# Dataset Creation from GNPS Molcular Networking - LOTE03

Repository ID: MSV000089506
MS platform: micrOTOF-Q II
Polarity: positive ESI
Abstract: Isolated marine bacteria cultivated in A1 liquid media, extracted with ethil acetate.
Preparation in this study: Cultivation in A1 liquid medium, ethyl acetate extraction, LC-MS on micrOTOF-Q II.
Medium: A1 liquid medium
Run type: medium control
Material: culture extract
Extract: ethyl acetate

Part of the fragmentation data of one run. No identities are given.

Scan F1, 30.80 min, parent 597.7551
{"mass": [117.0904,133.0880,265.1671,283.2572,287.1722,309.1903,313.3090,353.2188,357.3389,371.2295,397.2498,415.2692,441.2874,591.3630],
 "ab": [414,1000,620,246,250,702,975,592,739,216,359,215,217,270]}

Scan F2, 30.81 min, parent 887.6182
{"mass": [117.0892,133.0886,283.2621,313.2907,327.1959,341.7846,342.2811,357.3514,377.2052,413.2755,421.2341,873.6346,880.6228,881.5948],
 "ab": [365,691,1000,360,260,242,334,457,334,263,513,247,283,322]}

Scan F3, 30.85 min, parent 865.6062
{"mass": [133.0985,309.2535,311.3087,313.3108,314.3130,320.7477,339.1994,342.2766,353.2314,363.8104,364.3078,857.5751,858.1171,858.5680],
 "ab": [471,712,1000,780,414,471,471,686,618,571,508,492,602,843]}

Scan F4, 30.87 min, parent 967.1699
{"mass": [115.0746,117.0994,133.0888,254.1402,291.2304,349.2798,382.8392,393.2155,401.2446,566.3631,612.5143,678.4582,910.4714,914.4928],
 "ab": [678,540,1000,375,553,651,500,408,540,533,401,382,415,408]}

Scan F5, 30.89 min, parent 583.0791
{"mass": [117.0903,133.0875,265.1648,309.1920,313.3096,327.2052,353.2213,357.3373,358.3462,371.2293,393.2012,397.2468,441.2759,547.3469],
 "ab": [333,1000,374,538,647,186,488,514,175,297,194,268,202,203]}

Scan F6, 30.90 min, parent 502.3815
{"mass": [105.0670,119.0823,313.2729,329.2585,333.1772,345.2033,389.2282,447.1950,467.3524,469.3542,485.3482,486.2856,499.4069,500.3407],
 "ab": [433,412,508,1000,291,276,263,266,469,487,400,263,330,944]}

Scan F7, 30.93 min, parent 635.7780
{"mass": [109.1049,111.1178,117.0901,133.0898,265.1654,287.1711,295.6930,309.1936,339.3279,353.2189,371.2252,383.3518,397.2507,547.3429],
 "ab": [306,402,458,1000,309,321,402,756,817,671,354,569,497,292]}

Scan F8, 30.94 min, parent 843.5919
{"mass": [265.1647,283.2673,295.6935,309.1860,313.3028,341.7787,357.3360,363.7931,364.2927,835.5886,836.0775,836.5869,837.0596,843.5944],
 "ab": [214,238,318,239,427,271,340,205,267,380,778,451,191,1000]}

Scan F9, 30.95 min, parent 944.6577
{"mass": [95.0819,133.0846,291.2126,331.2592,341.3504,349.1865,389.2810,390.3101,447.3159,523.3831,865.6347,916.5924,929.6657,930.6611],
 "ab": [857,1000,439,439,461,401,527,401,423,714,709,396,907,747]}

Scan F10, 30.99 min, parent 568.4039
{"mass": [117.0912,133.0878,265.1649,283.1758,309.1933,313.3075,331.2188,353.2254,357.3405,371.2263,377.2166,397.2456,566.3308,566.6050],
 "ab": [314,1000,255,172,354,484,251,253,263,330,168,203,163,190]}

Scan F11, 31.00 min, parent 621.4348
{"mass": [95.0848,117.0915,133.0889,265.1640,309.1973,339.3257,340.3319,353.2157,371.2221,383.3587,397.2398,441.2694,459.2891,591.3691],
 "ab": [288,329,1000,562,650,856,295,790,420,811,665,319,296,291]}

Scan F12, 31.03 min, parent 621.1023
{"mass": [95.0824,97.0984,109.1020,111.1209,133.0887,265.1609,295.6993,307.2624,309.1948,327.2058,339.3268,353.2203,383.3533,397.2487],
 "ab": [348,322,280,268,1000,590,280,313,757,331,823,628,521,541]}

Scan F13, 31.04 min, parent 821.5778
{"mass": [117.0904,133.0923,313.3081,314.3174,341.7784,353.2128,357.3340,363.7904,364.2911,813.0773,813.5668,814.0800,814.5729,821.5844],
 "ab": [135,179,193,98,139,99,128,111,111,188,629,296,182,1000]}

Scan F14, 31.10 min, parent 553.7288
{"mass": [133.0877,283.2551,309.1923,313.3179,353.2168,355.0715,356.0784,357.3375,371.1054,371.2296,397.2498,550.6265,551.3564,551.6237],
 "ab": [728,285,257,308,399,979,323,370,747,325,267,587,1000,543]}

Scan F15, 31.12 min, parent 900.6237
{"mass": [113.0627,131.0874,133.0837,327.1987,349.1916,355.2818,375.2034,397.2775,437.2486,821.5808,822.0729,822.5759,893.1191,893.6094],
 "ab": [133,141,260,145,273,152,146,146,194,1000,870,295,127,126]}

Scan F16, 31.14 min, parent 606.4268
{"mass": [117.0909,133.0893,265.1603,281.0496,285.0123,299.0658,309.1886,353.2204,355.0715,383.3598,415.0396,419.0065,489.0646,606.4250],
 "ab": [73,83,62,63,95,147,48,63,1000,46,105,76,55,51]}

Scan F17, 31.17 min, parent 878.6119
{"mass": [117.0910,339.3229,339.7143,354.7766,383.3463,393.2154,437.2389,799.5536,800.0709,800.5646,823.4801,871.1199,871.6088,872.5892],
 "ab": [317,320,192,187,218,487,214,1000,757,460,214,196,423,265]}

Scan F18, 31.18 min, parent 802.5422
{"mass": [117.0885,254.1423,298.1714,300.2223,313.3106,322.7548,333.1956,344.7571,377.2140,388.2693,419.2332,794.0262,794.5475,802.5480],
 "ab": [52,54,60,61,54,50,94,54,103,48,61,82,115,1000]}

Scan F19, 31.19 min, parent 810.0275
{"mass": [133.0897,284.1396,306.1615,309.1887,313.3120,352.2462,353.2311,357.3335,396.2561,795.5929,801.5145,802.0114,802.5224,802.9970],
 "ab": [476,492,364,316,387,454,412,394,311,386,566,1000,556,391]}

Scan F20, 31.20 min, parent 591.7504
{"mass": [133.0909,265.1722,283.1768,303.1512,309.1924,339.3206,353.2257,359.2079,383.3539,397.2388,441.2774,503.3112,547.3343,589.3848],
 "ab": [1000,567,503,900,691,717,593,527,421,479,439,457,428,532]}

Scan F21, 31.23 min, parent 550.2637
{"mass": [112.0773,303.1006,304.1034,305.0965,325.2299,343.1316,344.1363,365.2673,383.2724,492.2234,493.2251,494.2184,532.2550,548.6131],
 "ab": [46,1000,186,94,62,148,30,43,42,280,81,55,79,103]}

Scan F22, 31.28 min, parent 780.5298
{"mass": [133.0882,254.1450,276.1477,309.2792,313.3088,322.2414,366.7776,377.2184,388.2850,421.2425,767.5520,772.0218,772.5279,780.5361],
 "ab": [58,59,42,303,43,80,69,81,55,53,71,102,77,1000]}

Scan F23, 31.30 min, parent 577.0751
{"mass": [109.1019,111.1197,133.0883,265.1639,309.1950,327.2061,339.3282,353.2240,371.2330,383.3528,397.2525,415.2609,459.2822,575.5025],
 "ab": [396,341,1000,378,593,282,540,457,445,357,428,287,317,377]}

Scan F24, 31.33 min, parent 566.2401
{"mass": [116.0534,271.1266,303.1005,304.1057,329.1691,341.2112,342.2130,343.2050,362.1500,381.2422,382.2455,399.2544,400.2558,401.2500],
 "ab": [117,94,158,79,142,1000,243,114,93,183,45,569,146,59]}

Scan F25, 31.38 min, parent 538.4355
{"mass": [283.2642,284.2686,298.3454,521.4101,536.6169],
 "ab": [1000,179,20,33,373]}

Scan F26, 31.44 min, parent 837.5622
{"mass": [95.0871,109.0982,111.1123,303.1446,339.3198,345.3188,355.0601,401.2376,463.2497,473.3636,487.3505,532.3310,674.9753,835.5107],
 "ab": [980,703,624,703,1000,604,841,990,742,644,624,614,861,644]}

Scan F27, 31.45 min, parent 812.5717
{"mass": [117.0926,133.0871,339.3239,353.2237,376.7976,377.2975,383.3541,679.4229,733.5280,804.0643,804.5627,805.0604,805.5728,812.5750],
 "ab": [74,220,119,72,90,85,90,80,77,188,542,359,121,1000]}

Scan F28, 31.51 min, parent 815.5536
{"mass": [254.1513,270.7135,305.1627,320.7451,349.1858,358.2845,369.3730,370.3733,393.2169,437.2234,457.3101,734.0430,735.9767,807.0751],
 "ab": [563,465,907,470,1000,558,612,514,842,765,470,798,639,519]}

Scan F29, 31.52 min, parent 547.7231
{"mass": [275.0338,294.2388,296.3283,298.3456,303.1044,307.1840,325.1377,357.1127,358.1155,359.1183,421.2059,492.2467,504.3513,545.4366],
 "ab": [327,106,140,106,117,200,89,1000,235,94,263,88,107,120]}

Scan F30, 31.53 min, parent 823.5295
{"mass": [111.1168,133.0887,263.1294,292.2254,309.2779,327.2955,366.2868,369.3771,388.2583,581.5090,674.3790,790.5326,815.5264,823.5367],
 "ab": [613,564,403,484,395,524,436,653,532,541,444,468,403,1000]}

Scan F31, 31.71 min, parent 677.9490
{"mass": [262.1290,284.1465,306.1571,313.3112,330.2287,352.2415,353.2189,357.3372,374.2541,397.2463,663.4890,669.4295,669.9410,677.9495],
 "ab": [839,470,312,716,249,595,288,792,304,414,473,488,298,1000]}

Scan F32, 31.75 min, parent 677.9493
{"mass": [133.0858,262.1361,284.1454,306.1532,309.1982,313.3165,330.2294,352.2430,353.2221,357.3388,663.5054,669.4416,669.9417,677.9563],
 "ab": [242,318,371,278,207,473,222,265,293,457,249,278,314,1000]}

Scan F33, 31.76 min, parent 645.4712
{"mass": [117.0919,133.0893,265.1642,309.1940,313.3131,314.3151,341.7791,353.2234,357.3383,397.2458,524.8343,636.9561,637.4634,645.4734],
 "ab": [332,857,541,507,1000,292,425,440,978,365,354,697,485,671]}

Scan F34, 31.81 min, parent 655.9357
{"mass": [133.0871,262.1332,284.1431,309.2733,310.2823,311.2942,313.3094,353.2260,357.3382,374.2585,397.2527,443.2768,459.2878,655.9276],
 "ab": [401,992,750,534,503,619,1000,603,925,443,417,382,424,732]}

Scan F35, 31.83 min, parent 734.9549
{"mass": [262.1348,284.1339,306.1492,311.3314,339.3302,365.2484,369.3801,370.3750,383.3476,387.2783,427.4115,726.4900,726.9819,732.5327],
 "ab": [959,491,455,1000,530,583,852,537,476,411,409,729,533,439]}

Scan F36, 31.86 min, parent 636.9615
{"mass": [283.2648,291.2192,297.2828,311.2954,313.3134,349.2518,353.2111,371.2326,465.3400,582.2656,599.4424,619.4772,634.6354,635.3832],
 "ab": [630,593,917,343,553,414,330,811,366,341,335,1000,476,564]}

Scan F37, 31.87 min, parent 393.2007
{"mass": [107.0882,110.0625,271.1229,303.1501,311.1439,329.1084,349.2499,362.2558,363.3462,375.1911,377.3174,378.1735,379.1715,391.2935],
 "ab": [117,214,180,159,285,189,115,151,176,201,415,1000,304,595]}

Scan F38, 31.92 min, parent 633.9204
{"mass": [117.0895,133.0867,262.1306,284.1483,306.1574,309.1970,313.3075,352.2470,353.2178,357.3330,397.2435,562.3217,563.3126,633.9296],
 "ab": [451,427,1000,489,374,442,952,432,708,688,526,501,358,444]}

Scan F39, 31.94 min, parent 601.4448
{"mass": [117.0901,133.0888,265.1649,309.1927,313.3148,314.3130,353.2223,357.3377,358.3380,397.2482,415.2639,441.2713,472.2949,591.3629],
 "ab": [220,940,356,642,1000,273,479,758,222,344,177,224,301,202]}

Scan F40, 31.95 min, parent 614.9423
{"mass": [309.1871,313.3092,353.2285,357.0651,357.3318,371.1030,415.2599,556.3201,560.3182,561.2772,563.0633,580.3004,597.4578,612.4991],
 "ab": [292,514,357,357,302,379,1000,257,222,272,261,304,490,308]}

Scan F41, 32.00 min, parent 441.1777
{"mass": [100.0716,125.0906,156.1419,157.1593,347.3474,385.2094,396.3548,403.8018,405.2900,405.3897,425.3099,438.3196,438.5326,439.3143],
 "ab": [145,47,1000,55,50,81,44,48,47,56,58,57,54,221]}

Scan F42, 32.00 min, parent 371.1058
{"mass": [267.0027,268.9810,285.0135,286.0215,287.0061,308.0270,324.3264,352.2737,354.2417,355.0779,356.0776,357.0765,368.4203,369.4273],
 "ab": [331,185,772,257,172,134,108,112,146,1000,264,149,141,678]}

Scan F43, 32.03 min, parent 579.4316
{"mass": [117.0911,133.0877,265.1635,283.1798,309.1913,313.3118,353.2216,357.3378,358.3416,378.1812,397.2479,450.2867,459.2909,547.3406],
 "ab": [308,1000,295,214,559,877,529,629,230,486,335,231,215,228]}

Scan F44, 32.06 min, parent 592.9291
{"mass": [289.1380,297.2745,313.3118,327.2002,355.0743,392.1622,397.2384,407.1834,536.2097,540.2538,575.4005,576.4872,590.5464,591.3963],
 "ab": [322,1000,460,632,462,544,284,292,309,338,292,351,511,364]}

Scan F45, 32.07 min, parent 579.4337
{"mass": [89.0561,111.1158,117.0907,133.0888,177.1190,265.1666,309.1928,313.3122,353.2202,357.3392,397.2465,450.2766,459.2893,547.3349],
 "ab": [85,83,192,1000,93,145,197,286,169,214,113,126,72,83]}

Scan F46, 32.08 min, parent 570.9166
{"mass": [95.0769,133.0808,309.1924,327.2008,353.2182,371.2274,372.2303,382.2237,425.3220,513.2737,515.3147,517.2491,553.4084,568.5295],
 "ab": [107,106,102,129,127,1000,125,128,195,162,121,226,137,144]}

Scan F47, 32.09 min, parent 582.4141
{"mass": [89.0562,117.0918,133.0883,134.0929,177.1185,265.1663,309.1925,313.3115,314.3172,353.2203,357.3403,397.2483,450.2795,450.7825],
 "ab": [63,170,1000,96,122,75,94,188,62,90,103,75,62,63]}

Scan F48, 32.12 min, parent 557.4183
{"mass": [117.0927,133.0879,265.1630,283.1719,309.1954,313.3135,327.2039,353.2198,357.3393,397.2489,428.2675,441.2817,503.3162,547.3418],
 "ab": [237,1000,266,213,528,813,192,498,610,393,221,188,183,326]}

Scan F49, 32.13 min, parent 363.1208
{"mass": [108.0462,109.0448,126.0569,303.0811,304.0715,305.0786,305.1638,318.0921,319.0906,320.0965,335.1248,336.1288,361.2383,363.1216],
 "ab": [1000,56,270,36,45,68,90,54,519,219,296,44,90,878]}

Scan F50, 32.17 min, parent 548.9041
{"mass": [289.1283,296.3308,298.3473,299.3503,307.1947,347.2446,443.2344,491.2384,499.3098,546.4983,547.3517],
 "ab": [28,114,1000,131,51,22,34,23,25,49,37]}

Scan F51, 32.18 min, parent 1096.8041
{"mass": [111.1172,117.0914,118.0916,133.0862,134.0868,1079.7935,1096.8070],
 "ab": [7,25,6,63,5,14,1000]}

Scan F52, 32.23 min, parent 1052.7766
{"mass": [117.0922,133.0877,1035.7450,1036.7537,1052.7783],
 "ab": [14,62,21,13,1000]}

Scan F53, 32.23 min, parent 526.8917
{"mass": [311.2267,315.2884,316.2977,327.2034,328.2069,352.2662,469.2555,471.2434,473.2339,507.4246,508.4218,509.4196,524.5240,525.3732],
 "ab": [113,917,262,1000,203,353,164,124,164,274,124,286,454,217]}

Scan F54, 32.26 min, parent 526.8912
{"mass": [283.1749,315.2964,316.2955,317.2809,327.2079,413.2194,469.2146,471.2339,472.2228,507.4520,509.4044,510.4134,511.4028,524.5123],
 "ab": [188,610,108,93,1000,84,196,129,78,112,168,110,83,472]}

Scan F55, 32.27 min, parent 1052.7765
{"mass": [111.1152,115.0776,117.0992,131.0720,133.0886,1035.7483,1036.7507,1052.7788],
 "ab": [7,6,12,8,60,20,10,1000]}

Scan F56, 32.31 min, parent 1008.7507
{"mass": [111.1152,117.0912,133.0870,313.3075,353.2204,357.3368,991.7184,992.7351,993.7405,1008.7529],
 "ab": [6,8,26,9,5,10,43,34,11,1000]}

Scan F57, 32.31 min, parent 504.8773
{"mass": [106.0645,117.0501,289.1486,298.1933,359.1993,378.3348,423.9918,448.2245,449.1978,459.3250,490.8119,502.2655,502.4284,503.3206],
 "ab": [298,189,275,290,189,196,389,317,317,242,211,215,1000,679]}

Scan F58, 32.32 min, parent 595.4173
{"mass": [95.0832,97.0996,109.1033,111.1186,117.0929,133.0885,265.1673,309.1972,339.3288,353.2167,383.3591,397.2457,459.2905,591.3686],
 "ab": [176,183,164,322,193,1000,139,216,341,301,219,181,146,202]}

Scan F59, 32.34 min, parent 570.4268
{"mass": [95.0824,97.0976,109.1039,111.1193,133.0896,309.1979,339.3254,353.2209,371.2312,383.3530,397.2422,441.2763,503.3125,547.3397],
 "ab": [418,296,401,303,1000,664,845,741,475,464,505,369,386,459]}

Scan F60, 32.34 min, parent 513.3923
{"mass": [133.0884,283.1798,309.1923,310.1833,313.3102,327.2043,353.2179,357.3432,371.2357,415.2534,419.3732,441.2704,459.2892,503.3104],
 "ab": [1000,225,686,155,493,247,404,322,164,254,159,166,503,590]}

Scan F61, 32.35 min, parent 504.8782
{"mass": [135.1212,316.1883,348.2723,353.2190,401.2282,424.2363,437.2041,443.3024,448.1963,449.2373,456.2622,459.2931,488.3412,502.4505],
 "ab": [332,305,718,288,386,305,370,315,413,473,370,386,381,1000]}

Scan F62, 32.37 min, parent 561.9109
{"mass": [109.1252,309.2798,315.1812,333.1794,361.2353,371.2384,391.1964,431.1996,460.2772,503.2497,506.2576,547.4061,559.3882,559.4830],
 "ab": [128,1000,190,116,209,137,161,111,137,203,155,126,183,216]}

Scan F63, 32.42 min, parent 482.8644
{"mass": [269.1866,283.1771,289.2574,328.2787,344.0582,423.3316,427.2157,429.2255,465.3723,466.3402,467.3213,480.3182,480.4818,481.3372],
 "ab": [79,1000,81,79,79,105,103,151,276,136,149,175,256,297]}

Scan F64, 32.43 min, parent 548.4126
{"mass": [95.0844,109.1016,133.0902,296.3296,298.3477,299.3521,309.1899,339.3254,353.2248,383.3547,397.2489,406.2483,415.2538,503.3106],
 "ab": [101,97,314,107,1000,129,220,159,143,91,130,128,89,152]}

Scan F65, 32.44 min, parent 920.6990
{"mass": [117.0983,133.0990,283.2961,341.3371,342.3395,353.8204,369.3762,371.0955,382.8238,399.3870,457.4279,591.5310,905.6794,906.6816],
 "ab": [323,326,434,779,398,449,313,364,268,336,306,308,1000,499]}

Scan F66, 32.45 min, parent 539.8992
{"mass": [103.0430,283.1784,297.1560,313.3123,327.2033,355.2253,356.2276,357.3344,411.2561,413.2568,521.4302,522.4082,523.4554,537.5257],
 "ab": [402,812,285,393,776,307,176,183,176,947,1000,254,167,261]}

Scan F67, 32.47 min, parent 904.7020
{"mass": [160.0593,282.1185,283.2921,289.2434,341.3426,342.3449,369.3822,426.3466,430.1107,497.3181,740.2343,853.3445,890.7040,891.6304],
 "ab": [825,684,825,825,1000,842,772,684,702,860,684,684,825,684]}

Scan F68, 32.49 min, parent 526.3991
{"mass": [95.0810,111.1189,133.0893,309.1929,327.2087,339.3253,353.2194,371.2303,383.3468,397.2542,459.2909,503.3029,504.3143,524.5192],
 "ab": [212,380,654,584,1000,384,424,211,252,328,557,558,198,270]}

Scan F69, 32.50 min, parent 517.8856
{"mass": [103.0685,309.2758,316.1613,317.0684,332.0882,356.1096,459.2711,460.2601,462.1710,463.1851,501.3402,502.2473,503.2044,515.4391],
 "ab": [235,497,149,151,249,170,569,350,1000,264,188,153,221,200]}

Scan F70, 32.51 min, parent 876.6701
{"mass": [133.0869,309.1901,313.3104,357.3429,358.3385,369.3776,397.2380,399.2562,441.2719,636.3699,860.6451,861.6543,862.6617,876.6624],
 "ab": [160,145,297,128,176,117,160,145,123,126,1000,772,222,405]}

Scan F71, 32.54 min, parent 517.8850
{"mass": [103.0338,275.2642,299.1061,309.2698,347.2448,365.0610,457.3813,459.2475,462.1875,463.1676,488.1904,488.3008,503.3843,515.4311],
 "ab": [1000,489,447,922,773,511,454,716,730,879,426,440,624,482]}

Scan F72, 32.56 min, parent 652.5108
{"mass": [309.2808,310.2773,311.2960,312.2984,355.3245,367.1915,383.3412,385.2107,635.4642,636.4856,637.4935,638.5051,650.4802,652.5103],
 "ab": [250,79,1000,217,37,45,37,84,154,93,139,66,84,348]}

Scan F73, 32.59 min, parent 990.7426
{"mass": [95.0827,97.0977,110.1095,111.1200,117.0950,118.0900,133.0876,278.2834,383.3474,973.7026,974.7151,975.6969,976.7213,990.7418],
 "ab": [44,25,10,47,21,11,69,13,12,62,101,36,12,1000]}

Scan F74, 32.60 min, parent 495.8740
{"mass": [276.1598,283.1763,309.1116,313.1379,323.1607,330.3175,340.2051,367.3029,440.2517,441.2320,450.4589,452.3552,477.3908,493.4339],
 "ab": [305,964,348,458,287,311,299,323,317,348,287,293,860,1000]}

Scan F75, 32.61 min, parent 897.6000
{"mass": [111.1134,272.7711,311.3265,313.3210,341.3265,355.0641,369.3712,371.3907,389.2962,427.4387,430.1152,458.6982,460.9331,790.7759],
 "ab": [355,306,604,430,669,248,1000,264,355,298,339,413,289,298]}

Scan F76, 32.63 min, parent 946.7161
{"mass": [96.0760,97.0900,109.0988,111.1155,133.0891,134.0974,309.1866,340.3178,511.3481,517.3609,914.5692,930.6654,931.6730,932.6971],
 "ab": [179,154,554,358,429,175,146,183,154,188,154,358,1000,358]}

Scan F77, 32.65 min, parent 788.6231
{"mass": [133.0942,309.1979,313.3159,353.2135,357.3422,358.3414,369.3912,397.2487,547.3384,548.3434,771.5893,772.5920,773.5905,788.6177],
 "ab": [12,15,30,13,39,10,11,10,25,10,208,142,47,1000]}

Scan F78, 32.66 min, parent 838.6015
{"mass": [156.0296,285.9865,311.3456,344.1486,352.1487,361.2080,369.3714,427.4088,431.2057,660.6010,733.1288,782.6196,796.8286,838.5891],
 "ab": [51,50,81,51,44,58,57,43,65,58,43,69,50,1000]}

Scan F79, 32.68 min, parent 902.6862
{"mass": [95.0757,113.0814,307.1860,321.2086,342.3557,354.1924,407.2956,463.3499,538.1610,579.4402,660.4772,876.5121,886.6381,887.6985],
 "ab": [717,517,467,767,583,817,617,567,583,1000,500,617,700,917]}

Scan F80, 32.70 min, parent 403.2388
{"mass": [275.1192,276.1178,289.1571,290.1548,291.2150,305.1740,306.1672,307.2166,320.2206,333.2414,358.2488,374.2869,386.2535,401.2890],
 "ab": [1000,338,127,147,99,917,113,83,99,179,86,145,101,338]}

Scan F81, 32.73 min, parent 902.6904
{"mass": [111.1143,277.3060,291.2474,296.2876,339.2136,340.3319,353.2150,355.2266,384.3475,492.3236,504.3089,515.4022,886.6500,887.6619],
 "ab": [349,153,192,149,188,421,226,203,276,188,176,184,716,1000]}

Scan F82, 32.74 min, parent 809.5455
{"mass": [285.0385,311.3440,312.3505,314.2042,341.0602,343.1500,379.2096,417.0583,518.1443,562.9100,625.3662,715.7006,807.2815,809.5424],
 "ab": [22,46,23,27,23,22,22,23,27,27,33,30,28,1000]}

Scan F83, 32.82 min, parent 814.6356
{"mass": [111.1164,133.0839,309.1852,339.3336,340.3315,353.2132,384.3533,398.2484,547.3413,548.3423,797.5981,798.6059,799.6082,814.6349],
 "ab": [23,25,25,24,33,28,28,21,28,21,162,299,84,1000]}

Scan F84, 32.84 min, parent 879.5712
{"mass": [285.0013,321.1553,363.1670,444.4562,554.4310,571.4398,659.7275,673.3434,746.0282,758.2463,868.7203],
 "ab": [469,719,750,312,781,1000,469,375,500,250,219]}

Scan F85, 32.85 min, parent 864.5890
{"mass": [341.3490,349.2853,399.3875,431.2379,457.4442,458.0760,467.3542,471.4357,487.3337,489.3300,534.4474,543.5054,709.7402,782.4149],
 "ab": [1000,308,346,252,430,514,262,318,299,252,365,280,299,308]}

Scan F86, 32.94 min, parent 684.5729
{"mass": [313.3116,415.2528,429.0721,455.2524,581.3328,627.3324,637.4190,639.4998,640.5092,668.5369,681.4734,682.4910,682.6536,684.5670],
 "ab": [52,102,35,25,62,30,27,144,62,27,33,27,27,1000]}

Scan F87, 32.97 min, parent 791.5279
{"mass": [309.1549,311.3344,312.3350,341.3472,369.3672,427.4175,428.4188,466.1472,497.4812,503.1435,561.7078,591.5335,787.2665,791.5369],
 "ab": [17,26,17,27,83,43,19,23,18,22,17,16,16,1000]}

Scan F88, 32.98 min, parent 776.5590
{"mass": [311.3163,341.3277,355.2768,371.3232,395.3337,399.3791,439.2495,452.2691,469.3790,541.2328,616.7126,641.2624,775.0347,776.5596],
 "ab": [20,31,15,14,20,21,18,16,14,15,20,17,19,1000]}

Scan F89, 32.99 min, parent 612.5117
{"mass": [133.0886,313.3140,314.3142,327.2052,357.3383,358.3417,371.2331,372.2355,507.4336,551.4564,595.4862,596.4909,597.4900,612.5125],
 "ab": [59,196,43,35,162,40,259,50,33,44,1000,361,81,597]}

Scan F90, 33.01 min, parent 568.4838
{"mass": [133.0898,283.1724,313.3100,327.2061,328.2054,357.3400,358.3385,463.3998,507.4196,512.2615,551.4595,552.4610,553.4686,568.4851],
 "ab": [52,43,194,351,64,161,52,44,46,49,1000,323,61,225]}

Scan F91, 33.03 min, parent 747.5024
{"mass": [269.1701,291.1957,310.2798,313.3069,317.0717,357.3324,369.3669,500.7120,624.0788,727.5623,728.5537,744.5867,745.5842,747.5055],
 "ab": [9,7,9,8,8,12,9,8,8,8,16,52,54,1000]}
